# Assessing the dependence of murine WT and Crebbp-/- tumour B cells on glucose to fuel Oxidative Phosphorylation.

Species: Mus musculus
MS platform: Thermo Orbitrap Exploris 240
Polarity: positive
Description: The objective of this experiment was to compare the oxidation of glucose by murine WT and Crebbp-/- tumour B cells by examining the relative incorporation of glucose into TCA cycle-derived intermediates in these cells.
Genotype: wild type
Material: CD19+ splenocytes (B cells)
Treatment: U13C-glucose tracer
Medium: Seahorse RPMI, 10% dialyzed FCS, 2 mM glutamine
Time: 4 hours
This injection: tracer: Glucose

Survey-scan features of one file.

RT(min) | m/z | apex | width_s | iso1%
14.29 | 407.187 | 4.4e4 | 8 | -
14.31 | 461.139 | 8.1e4 | 67 | -
14.32 | 186.124 | 2.9e5 | 15 | -
14.32 | 512.235 | 1.3e5 | 89 | -
14.34 | 103.087 | 1.1e5 | 4 | -
14.34 | 85.076 | 7.9e4 | 3 | -
14.35 | 297.960 | 6.4e4 | 104 | -
14.35 | 545.999 | 6.0e4 | 47 | -
14.35 | 143.040 | 4.9e4 | 20 | -
14.37 | 274.994 | 6.1e4 | 92 | -
14.37 | 252.050 | 5.6e4 | 21 | -
14.39 | 212.089 | 2.8e5 | 28 | -
14.39 | 212.090 | 2.8e5 | 11 | -
14.39 | 256.984 | 6.3e4 | 103 | -
14.40 | 179.990 | 4.3e4 | 109 | -
14.42 | 118.086 | 6.1e5 | 24 | -
14.42 | 511.733 | 2.5e5 | 112 | -
14.44 | 212.109 | 4.9e4 | 38 | -
14.45 | 397.686 | 1.4e5 | 63 | -
14.47 | 406.189 | 9.6e5 | 125 | -
14.47 | 250.051 | 7.4e5 | 135 | -
14.47 | 273.960 | 1.0e5 | 98 | -
14.47 | 212.082 | 5.7e4 | 8 | -
14.50 | 450.011 | 5.3e4 | 20 | -
14.52 | 194.085 | 8.8e5 | 19 | -
14.52 | 290.123 | 1.8e5 | 217 | -
14.53 | 236.073 | 2.2e5 | 148 | -
14.53 | 215.094 | 1.5e5 | 35 | -
14.53 | 656.253 | 1.0e5 | 91 | -
14.53 | 601.287 | 6.0e4 | 71 | -
14.53 | 274.944 | 5.6e4 | 67 | -
14.53 | 454.870 | 4.3e4 | 119 | -
14.55 | 212.089 | 3.1e5 | 26 | -
14.57 | 212.100 | 5.9e5 | 9 | -
14.57 | 212.103 | 2.4e5 | 17 | -
14.57 | 96.957 | 1.3e5 | 139 | -
14.57 | 212.106 | 9.3e4 | 47 | -
14.58 | 216.066 | 7.2e4 | 147 | -
14.58 | 219.983 | 5.5e4 | 71 | -
14.60 | 397.184 | 3.2e5 | 124 | -
14.60 | 339.621 | 9.6e4 | 57 | -
14.60 | 374.904 | 8.8e4 | 51 | -
14.60 | 212.138 | 5.4e4 | 34 | -
14.62 | 406.691 | 3.2e5 | 124 | -
14.63 | 95.061 | 1.0e6 | 14 | -
14.65 | 296.926 | 1.1e5 | 35 | -
14.66 | 128.954 | 4.8e5 | 12 | -
14.66 | 356.006 | 8.6e4 | 69 | -
14.66 | 120.972 | 6.2e4 | 35 | -
14.66 | 222.920 | 4.3e4 | 37 | -
14.68 | 194.085 | 1.0e6 | 12 | -
14.68 | 118.086 | 7.6e5 | 7 | -
14.71 | 137.984 | 6.2e4 | 61 | -
14.71 | 136.950 | 6.0e4 | 22 | -
14.73 | 212.090 | 3.0e5 | 23 | -
14.73 | 600.284 | 2.1e5 | 113 | -
14.75 | 128.954 | 7.1e5 | 4 | -
14.75 | 235.077 | 4.3e4 | 22 | -
14.76 | 126.055 | 4.7e4 | 70 | -
14.80 | 212.111 | 5.0e4 | 33 | -
14.80 | 238.898 | 4.7e4 | 30 | -
14.80 | 395.999 | 4.4e4 | 27 | -
14.81 | 263.146 | 1.2e5 | 124 | -
14.83 | 218.949 | 9.5e4 | 28 | -
14.84 | 164.930 | 2.5e5 | 27 | -
14.84 | 162.929 | 1.8e5 | 53 | -
14.84 | 256.059 | 1.4e5 | 32 | -
14.84 | 144.927 | 8.1e4 | 18 | -
14.84 | 376.018 | 6.8e4 | 23 | -
14.86 | 296.052 | 2.1e5 | 23 | -
14.86 | 362.898 | 8.7e4 | 19 | -
14.86 | 260.880 | 5.7e4 | 24 | -
14.86 | 204.923 | 4.4e4 | 14 | -
14.88 | 202.922 | 3.1e5 | 24 | -
14.88 | 268.893 | 2.3e5 | 19 | -
14.88 | 583.277 | 5.1e4 | 69 | -
14.88 | 284.921 | 4.9e4 | 17 | -
14.88 | 326.852 | 4.5e4 | 17 | -
14.89 | 186.912 | 2.6e5 | 15 | -
14.89 | 186.944 | 1.4e5 | 24 | 21
14.91 | 362.023 | 1.8e5 | 15 | -
14.91 | 180.964 | 1.4e5 | 12 | -
14.91 | 402.016 | 1.0e5 | 11 | -
14.91 | 414.850 | 7.4e4 | 9 | -
14.91 | 529.988 | 5.5e4 | 13 | -
14.91 | 424.024 | 5.1e4 | 17 | -
14.91 | 357.990 | 4.7e4 | 13 | -
14.91 | 340.041 | 4.3e4 | 23 | -
14.92 | 226.904 | 2.2e5 | 12 | -
14.92 | 308.886 | 1.6e5 | 11 | -
14.92 | 266.897 | 1.5e5 | 10 | -
14.92 | 226.937 | 1.3e5 | 17 | -
14.92 | 358.880 | 1.0e5 | 10 | -
14.92 | 250.892 | 9.7e4 | 10 | -
14.92 | 467.988 | 5.1e4 | 10 | -
14.94 | 374.858 | 1.5e5 | 10 | -
14.94 | 484.896 | 1.5e5 | 10 | -
14.94 | 292.908 | 1.4e5 | 11 | -
14.94 | 312.908 | 8.5e4 | 9 | -
14.94 | 286.928 | 8.5e4 | 8 | -
